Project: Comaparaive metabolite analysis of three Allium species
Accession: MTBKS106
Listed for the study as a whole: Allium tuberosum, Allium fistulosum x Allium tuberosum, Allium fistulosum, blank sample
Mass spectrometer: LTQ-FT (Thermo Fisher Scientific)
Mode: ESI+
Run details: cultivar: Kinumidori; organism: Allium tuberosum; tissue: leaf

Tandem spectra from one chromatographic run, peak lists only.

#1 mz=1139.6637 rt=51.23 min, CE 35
1122.6978|3
1121.6113|38
1111.6166|3
1082.5537|9
1081.5935|100
1077.7010|1
1053.6499|3
1010.5500|3
914.5203|2

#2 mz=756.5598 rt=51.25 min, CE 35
741.7458|21
738.5896|28
737.7649|26
731.4988|17
725.1417|18
696.0140|12
678.5037|11
675.4935|11
643.0779|25
617.3499|14
606.7780|22
606.0484|14
573.5817|10
538.5927|7
534.5927|7
518.0332|27
507.4098|22
502.3641|12
500.4070|100
496.4807|83
489.2115|13
478.3043|81
472.5670|16
452.9246|16
428.4099|18
376.1528|23
315.0792|24
313.2550|19

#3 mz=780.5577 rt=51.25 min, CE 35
763.5140|8
762.5580|10
744.6583|14
738.5771|3
725.8708|10
721.3902|44
720.3126|100
698.4969|3
640.7869|8
597.3688|21
559.4540|4
536.9694|7
530.4102|12
526.4791|4
520.4410|14
518.3702|15
507.1950|3
502.3632|47
500.5283|36
499.9208|20
498.4459|8
478.6605|3
464.2128|3
430.7927|14
396.1617|5
373.2255|9
342.7911|9
251.8567|8

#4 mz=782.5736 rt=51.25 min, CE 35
763.6292|23
755.3394|22
722.7809|58
711.9846|26
708.4250|35
692.1213|11
643.3613|68
614.3697|11
599.5321|32
598.2037|9
595.7973|28
558.7904|32
554.1833|46
553.5204|63
539.8480|18
520.4356|60
519.3959|33
504.3061|32
503.4371|33
502.4673|100
501.7978|80
500.6758|53
474.3737|10
444.4886|11
428.3801|10
337.8888|49
299.8284|16
271.0192|34

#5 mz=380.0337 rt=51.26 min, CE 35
311.9120|100

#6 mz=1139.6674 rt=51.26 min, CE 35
1122.6464|4
1121.5833|39
1111.7153|3
1082.7068|9
1081.6228|100
1053.5554|2
1010.5112|4
914.6145|1
879.4810|1

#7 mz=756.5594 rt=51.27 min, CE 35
755.0279|4
740.3992|14
739.4907|15
732.3618|5
731.6946|31
728.5958|4
714.3367|19
710.7482|5
697.1788|10
628.0120|26
627.0274|8
597.1706|3
575.5839|3
573.4351|11
570.4354|12
553.9127|55
549.7470|15
545.5322|4
534.6306|8
503.6098|14
500.2603|100
496.3603|66
478.4331|16
467.4994|16
453.1356|4
443.3752|5
317.3717|14
240.9687|10

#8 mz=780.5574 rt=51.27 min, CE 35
763.4702|5
761.8580|12
750.5674|7
736.8154|7
731.4129|10
728.3739|22
721.3348|69
720.4117|100
719.0501|18
714.2934|6
697.7477|8
607.3987|23
596.8515|9
596.0859|15
559.2176|15
549.0889|9
522.5445|10
520.3640|48
506.6087|10
502.4543|60
501.1189|7
500.2465|50
477.3914|14
474.2678|11
443.4957|13
355.9274|7
334.3841|12
251.1600|8

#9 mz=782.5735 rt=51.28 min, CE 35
764.8011|8
760.5959|17
759.4131|6
746.4200|7
723.2396|7
722.3240|12
694.1226|4
679.3165|9
678.6613|4
669.6748|10
639.4171|17
609.3481|3
574.3499|4
560.2612|3
520.4850|23
519.8517|34
518.4127|10
517.6884|5
507.8969|5
502.4093|100
501.4034|9
500.4523|14
446.0903|5
327.0853|3
317.0467|8
300.7458|11
270.9896|7
235.2923|4

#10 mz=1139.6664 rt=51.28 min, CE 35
1122.6952|4
1121.6118|41
1111.5894|3
1082.5967|11
1081.6079|100
1053.5612|3
1010.5591|4
914.5282|1
879.4802|1

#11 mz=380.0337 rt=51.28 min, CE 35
311.8897|100
310.0120|1

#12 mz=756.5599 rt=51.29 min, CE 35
738.3679|4
737.4610|10
733.3757|3
710.6548|15
666.9956|4
643.5041|6
615.5156|7
614.3259|2
603.5695|10
602.3320|8
581.4603|6
573.0570|6
553.5912|20
519.4974|8
518.1750|5
511.6979|3
500.4245|100
496.2703|21
478.4542|23
462.3197|3
432.4800|6
425.0831|4
413.4557|5
319.1898|12
318.1263|2
262.9696|2

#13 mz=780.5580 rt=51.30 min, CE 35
762.8954|13
761.8267|12
751.0041|12
748.8048|10
744.1911|37
728.2420|6
726.1512|12
721.3930|100
720.2888|85
719.2415|7
697.5631|10
639.6396|4
633.5212|4
597.5495|12
596.7012|7
595.8422|6
583.7167|8
575.5604|7
517.9688|13
502.4922|62
501.7573|14
500.4270|26
467.1752|11
451.3774|5
440.1204|17
405.9688|5
316.8083|6
308.2356|7

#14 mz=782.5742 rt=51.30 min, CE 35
763.4097|13
759.4828|11
758.2917|11
746.6445|15
723.4904|36
722.5051|46
718.5510|24
671.3876|11
641.2764|19
599.4658|20
598.5753|14
573.4392|10
563.3779|16
559.2768|22
554.3049|35
553.6708|41
528.6464|17
522.4106|10
520.5296|100
518.4408|16
503.3622|10
502.4760|92
500.3548|33
427.2594|5
421.8727|33
341.2490|9
281.1265|6
268.1708|12

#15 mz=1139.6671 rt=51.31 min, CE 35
1122.6182|3
1121.5876|39
1111.5568|2
1082.5359|10
1081.6118|100
1053.5520|2
1010.5862|4

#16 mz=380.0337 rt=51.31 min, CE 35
311.9704|100
311.2356|13
310.0026|2

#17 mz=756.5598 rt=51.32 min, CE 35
731.0896|18
729.8228|29
726.7172|41
711.9252|32
696.5798|9
657.4156|18
617.4185|35
606.4411|27
598.9623|7
574.4537|51
573.5457|38
541.4764|33
535.0729|12
526.6003|100
518.2777|7
510.4984|73
502.8979|45
500.3370|58
496.5471|38
495.9221|8
479.2756|13
478.4951|43
476.2127|7
461.4520|6
442.2672|54
416.3036|13
355.0106|9
261.0513|16

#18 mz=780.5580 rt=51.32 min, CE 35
762.7883|6
761.8104|20
744.2666|25
721.2908|100
720.2366|88
712.7428|6
698.3859|9
638.6818|6
600.7143|8
597.6039|19
596.7752|26
584.5884|6
572.3413|9
520.4213|9
518.3733|13
505.2565|10
502.4783|91
501.4586|9
500.3715|40
497.5207|8
483.0275|15
459.3130|17
447.0346|7
418.1733|7
403.6820|11
387.4518|22
374.9059|9
356.1961|7

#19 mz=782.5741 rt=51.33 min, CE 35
765.1616|17
764.4383|16
723.7901|9
723.0639|21
722.1885|50
708.0163|11
701.4767|18
599.1786|10
598.0751|27
587.9199|9
574.6104|14
565.8381|10
559.0915|8
526.2259|8
524.1053|14
522.5315|11
520.4156|22
519.4034|10
503.3566|30
502.4040|100
501.3292|37
500.4710|12
489.3465|17
486.6999|6
407.4373|8
357.9145|6
350.9526|7
312.0154|9

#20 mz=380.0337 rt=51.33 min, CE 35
311.8851|100
310.0676|2

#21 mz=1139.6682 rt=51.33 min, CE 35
1122.6886|3
1121.6179|38
1111.6826|3
1082.6594|8
1081.6116|100
1053.5986|3
1010.5804|4
914.5592|2

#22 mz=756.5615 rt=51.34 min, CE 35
741.8430|31
738.6718|33
736.2480|12
731.6171|7
730.3765|8
727.6611|7
724.9821|17
723.6287|12
714.8264|15
709.3165|21
697.5854|7
693.4368|11
686.5723|9
660.5075|20
644.4651|11
585.7156|17
573.5051|26
563.3646|12
517.8242|6
504.5114|24
500.3575|100
496.2269|40
485.9634|7
478.4143|53
432.7466|27
414.4821|23
404.2100|18
381.1696|19

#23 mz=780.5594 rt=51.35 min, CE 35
765.6425|6
763.7026|8
762.5549|7
761.7497|10
760.2673|6
733.1462|6
722.2550|7
721.2579|100
720.2632|76
719.3389|8
708.1959|6
697.4003|15
695.3439|6
671.4642|7
668.8163|6
662.3120|8
597.4819|34
596.6627|32
595.9056|6
559.5222|7
520.1339|13
518.2267|22
502.4470|25
500.4410|21
492.1066|5
464.3016|6
422.2093|8
303.2971|10

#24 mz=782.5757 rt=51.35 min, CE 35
764.6288|11
750.8441|4
746.0524|10
733.4686|10
722.4492|30
698.8124|4
695.8729|7
634.0417|5
599.4844|10
598.6169|12
596.8290|15
580.3349|7
560.1855|6
559.1426|7
553.3566|15
520.4402|60
519.7735|19
504.3293|19
503.3163|15
502.5063|100
501.8529|25
500.3862|6
489.7484|3
411.3511|18
354.2601|9
334.2490|12
298.8537|10
263.2711|8

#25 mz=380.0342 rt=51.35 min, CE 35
311.8727|100
309.9595|1

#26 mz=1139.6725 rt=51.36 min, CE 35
1122.6090|4
1121.5715|41
1111.5359|2
1082.5552|10
1081.6040|100
1053.6934|3
1010.5623|5
914.4784|1

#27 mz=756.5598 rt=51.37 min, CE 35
738.7938|12
725.1520|5
713.9828|7
711.4521|8
692.3645|15
683.4235|7
663.8954|8
659.6895|7
615.2744|5
609.2332|9
575.5772|9
553.6456|23
520.3841|20
518.5023|26
500.3877|100
496.2237|25
489.0412|16
478.1934|44
473.1467|4
456.2616|4
423.3502|22
295.3455|20

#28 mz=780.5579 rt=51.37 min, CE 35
764.5756|43
763.2918|22
752.5936|11
744.2672|24
733.4317|12
722.5292|12
721.4484|98
720.3288|100
697.4399|28
674.5102|20
651.5626|14
597.5557|89
596.3979|33
575.1107|13
564.3948|16
540.5460|11
520.7209|18
518.2430|13
515.0471|12
502.4047|92
501.4137|40
500.4147|85
480.2238|14
478.5645|19
444.3262|19
353.2510|25
299.0440|11
266.0805|13

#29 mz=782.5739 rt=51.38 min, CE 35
764.6453|26
759.4532|20
755.8588|98
738.7103|43
723.6075|26
722.5182|100
721.8040|5
693.8134|15
670.6201|7
633.3310|21
599.5714|63
598.5928|53
559.0683|75
537.5911|6
521.2540|55
520.2864|76
519.0754|7
504.1782|10
503.3550|63
502.4744|90
501.7247|73
500.5182|46
495.6523|23
345.9277|11
338.8829|19
248.9737|7

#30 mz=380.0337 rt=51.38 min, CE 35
311.9216|100
310.1028|2
